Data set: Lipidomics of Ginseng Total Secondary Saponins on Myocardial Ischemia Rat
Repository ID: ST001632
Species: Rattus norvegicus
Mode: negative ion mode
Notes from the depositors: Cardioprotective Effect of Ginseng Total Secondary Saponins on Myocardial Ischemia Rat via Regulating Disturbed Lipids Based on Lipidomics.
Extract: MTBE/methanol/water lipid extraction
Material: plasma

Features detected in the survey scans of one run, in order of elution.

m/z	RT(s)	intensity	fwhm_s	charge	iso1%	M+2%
1173.255	883	1.6e3	4	-	-	-
874.670	883	1.4e3	8	-	-	-
845.568	884	2.3e3	24	-	-	-
858.713	885	4.3e3	8	-	-	-
602.388	886	1.5e3	7	-	-	-
895.553	886	1.4e3	16	-	-	-
1017.812	888	2.3e3	5	-	-	-
846.680	888	1.5e3	10	-	-	-
923.586	891	1.7e3	16	-	-	-
947.736	894	4.7e3	10	1	67	-
851.565	894	2.7e3	81	-	-	-
820.566	894	2.2e3	19	-	-	-
836.568	894	1.8e3	38	-	-	-
963.724	895	5.1e3	9	-	-	-
847.583	895	1.1e3	9	-	-	-
973.754	896	2.4e3	5	-	-	-
828.579	896	2.3e3	49	1	62	-
990.744	896	2.2e3	9	-	-	-
821.569	896	2.0e3	14	-	-	-
747.567	897	3.2e3	36	-	-	-
678.502	897	1.9e3	40	-	-	-
748.570	901	1.5e3	21	-	-	-
949.753	903	2.9e3	5	-	-	-
832.611	903	1.8e3	10	-	-	-
870.549	906	2.7e3	7	-	-	-
819.552	907	2.3e3	13	-	-	-
857.614	907	1.1e3	11	-	-	-
820.566	908	2.6e3	9	-	-	-
418.294	909	1.4e3	15	-	-	-
913.708	910	4.6e3	11	1	86	-
740.494	912	6.2e3	12	1	36	-
1013.829	912	5.5e3	9	1	62	-
844.565	912	3.8e3	17	-	-	-
939.645	912	3.7e3	10	1	63	-
898.581	912	2.9e3	14	-	-	-
600.391	912	2.7e3	9	-	-	-
871.553	912	1.5e3	11	-	-	-
828.555	913	4.0e3	13	1	57	-
853.579	914	5.7e3	15	-	-	-
716.475	914	3.2e3	13	-	-	-
852.578	915	3.3e3	19	-	-	-
922.582	915	3.0e3	16	-	-	-
856.613	915	2.2e3	34	-	-	-
966.743	919	5.8e3	8	1	46	-
610.419	919	2.4e3	28	-	-	-
889.708	920	6.3e3	9	1	59	-
949.753	920	5.8e3	7	1	66	-
925.753	923	2.6e3	5	-	-	-
805.582	923	1.4e3	15	-	-	-
916.727	924	3.8e3	10	-	-	-
915.723	925	2.3e3	5	-	-	-
850.562	926	5.2e3	110	-	-	-
792.533	926	3.1e3	12	-	-	-
976.837	927	4.1e3	8	-	-	-
942.743	927	2.4e3	13	-	-	-
816.533	929	3.2e3	22	-	-	-
418.294	929	9.9e2	5	-	-	-
950.677	930	4.5e3	14	-	-	-
879.597	930	2.2e3	21	-	-	-
819.551	931	2.1e3	16	-	-	-
790.582	932	2.3e3	24	-	-	-
941.740	932	2.2e3	14	-	-	-
836.567	932	1.5e3	7	-	-	-
885.520	932	1.1e3	8	-	-	-
791.491	933	2.3e3	21	-	-	-
904.576	935	2.7e3	46	-	-	-
821.568	936	1.4e3	8	-	-	-
600.391	942	5.4e3	15	-	-	-
939.644	942	4.7e3	27	1	59	-
976.837	942	4.3e3	10	-	-	-
978.845	942	1.6e3	4	-	-	-
941.640	945	2.0e3	17	-	-	-
845.567	945	1.8e3	30	-	-	-
627.410	945	1.7e3	10	-	-	-
602.388	946	2.3e3	20	-	-	-
950.820	946	2.3e3	8	-	-	-
843.552	948	1.7e3	9	-	-	-
918.743	954	4.4e3	10	1	58	-
821.567	954	1.8e3	9	-	-	-
901.752	955	6.4e3	9	1	51	-
891.723	955	6.2e3	11	1	65	-
836.567	956	1.5e3	12	-	-	-
803.565	957	6.6e3	22	-	-	-
725.510	957	3.1e3	25	-	-	-
845.675	957	1.5e3	5	-	-	-
844.565	958	4.0e3	10	-	-	-
944.758	958	2.3e3	7	-	-	-
969.827	960	5.4e3	7	-	-	-
968.824	960	5.0e3	9	-	-	-
894.549	960	4.0e3	26	-	-	-
886.556	960	3.1e3	9	-	-	-
964.835	962	2.3e3	8	-	-	-
830.563	963	1.8e3	15	-	-	-
856.612	968	1.7e3	17	-	-	-
821.569	968	1.6e3	12	-	-	-
871.584	969	1.8e3	16	-	-	-
855.660	969	1.2e3	14	-	-	-
713.453	970	1.1e3	9	-	-	-
678.502	971	1.8e3	30	-	-	-
602.388	972	2.3e3	17	-	-	-
884.519	972	1.9e3	16	-	-	-
954.853	973	2.7e3	5	-	-	-
886.555	973	1.4e3	11	-	-	-
713.460	974	1.4e3	10	-	-	-
820.566	974	1.1e3	9	-	-	-
854.579	976	4.2e3	17	-	-	-
1096.914	976	3.0e3	12	-	-	-
742.501	976	2.0e3	9	-	-	-
1121.926	977	4.0e3	13	-	-	-
968.824	978	6.5e3	9	1	78	-
1095.910	979	4.5e3	10	-	-	-
995.842	979	2.8e3	8	-	-	-
941.639	981	2.0e3	17	-	-	-
942.808	982	3.3e3	5	-	-	-
904.576	982	2.4e3	21	-	-	-
956.824	983	2.0e3	8	-	-	-
610.420	983	1.6e3	13	-	-	-
792.534	985	2.2e3	25	-	-	-
816.532	986	2.6e3	10	-	-	-
856.612	986	2.0e3	7	-	-	-
922.582	988	2.4e3	21	-	-	-
819.552	988	2.3e3	11	-	-	-
858.680	989	1.6e3	22	-	-	-
895.552	990	2.0e3	14	-	-	-
886.555	990	1.6e3	9	-	-	-
898.581	991	2.0e3	8	-	-	-
847.584	996	1.3e3	5	-	-	-
748.572	996	1.1e3	5	-	-	-
941.640	997	1.7e3	11	-	-	-
997.858	1002	4.4e3	8	1	79	-
791.491	1002	1.8e3	30	-	-	-
956.823	1003	2.4e3	7	1	66	-
980.838	1004	2.7e3	8	1	94	-
855.581	1004	1.9e3	26	-	-	-
713.455	1004	1.4e3	17	-	-	-
860.697	1005	1.4e3	10	-	-	-
742.501	1006	2.7e3	16	-	-	-
884.519	1006	1.7e3	9	-	-	-
713.455	1009	1.6e3	20	-	-	-
895.553	1011	6.8e2	7	-	-	-
413.279	1012	1.6e3	22	-	-	-
791.491	1014	1.9e3	9	-	-	-
805.411	1015	2.0e3	20	-	-	-
828.580	1015	1.8e3	13	-	-	-
930.853	1017	1.9e3	7	-	-	-
947.840	1017	1.8e3	8	-	-	-
946.838	1017	1.6e3	5	-	-	-
1123.941	1019	6.4e3	16	1	87	38
997.858	1019	4.5e3	10	-	-	-
956.868	1019	4.0e3	12	1	84	-
886.555	1019	1.8e3	11	-	-	-
736.482	1019	1.2e3	10	-	-	-
602.388	1020	2.8e3	38	-	-	-
879.596	1020	1.5e3	16	-	-	-
994.884	1021	4.9e3	9	1	72	-
1098.929	1021	4.0e3	7	-	-	-
898.582	1021	1.3e3	8	-	-	-
998.861	1023	3.4e3	9	-	-	-
698.418	1023	1.5e3	8	-	-	-
713.440	1023	9.9e2	16	-	-	-
1097.925	1025	4.7e3	11	-	-	-
610.420	1026	1.7e3	13	-	-	-
836.568	1026	1.1e3	10	-	-	-
941.638	1027	2.1e3	11	-	-	-
858.681	1029	1.3e3	21	-	-	-
713.458	1032	2.3e3	13	-	-	-
930.851	1033	2.5e3	5	-	-	-
956.868	1036	2.5e3	9	-	-	-
413.279	1036	1.6e3	21	-	-	-
857.612	1036	1.3e3	10	-	-	-
792.533	1038	2.0e3	24	-	-	-
922.582	1038	1.8e3	8	-	-	-
830.563	1039	2.0e3	10	-	-	-
994.884	1043	5.0e3	11	-	-	-
1111.941	1043	2.4e3	12	-	-	-
884.519	1043	1.7e3	7	-	-	-
601.394	1044	3.5e3	13	-	-	-
740.475	1044	1.3e3	9	-	-	-
826.537	1050	1.2e3	21	-	-	-
966.664	1053	1.8e3	8	-	-	-
941.640	1058	2.8e3	9	-	-	-
932.868	1059	3.9e3	9	1	82	-
958.884	1059	1.8e3	9	-	-	-
828.581	1059	1.6e3	19	-	-	-
959.887	1062	1.8e3	7	-	-	-
1125.956	1064	5.5e3	11	-	-	-
922.583	1064	2.0e3	23	-	-	-
870.549	1064	1.7e3	33	-	-	-
1126.961	1067	4.1e3	9	1	35	-
829.582	1067	1.3e3	14	-	-	-
860.697	1071	1.5e3	9	-	-	-
816.532	1072	1.7e3	15	-	-	-
628.413	1072	1.6e3	13	-	-	-
855.581	1075	2.1e3	11	-	-	-
851.565	1075	1.7e3	16	-	-	-
858.681	1076	2.0e3	20	-	-	-
820.564	1076	2.0e3	14	-	-	-
717.478	1076	2.0e3	10	-	-	-
678.501	1077	2.0e3	28	-	-	-
736.481	1077	1.6e3	7	-	-	-
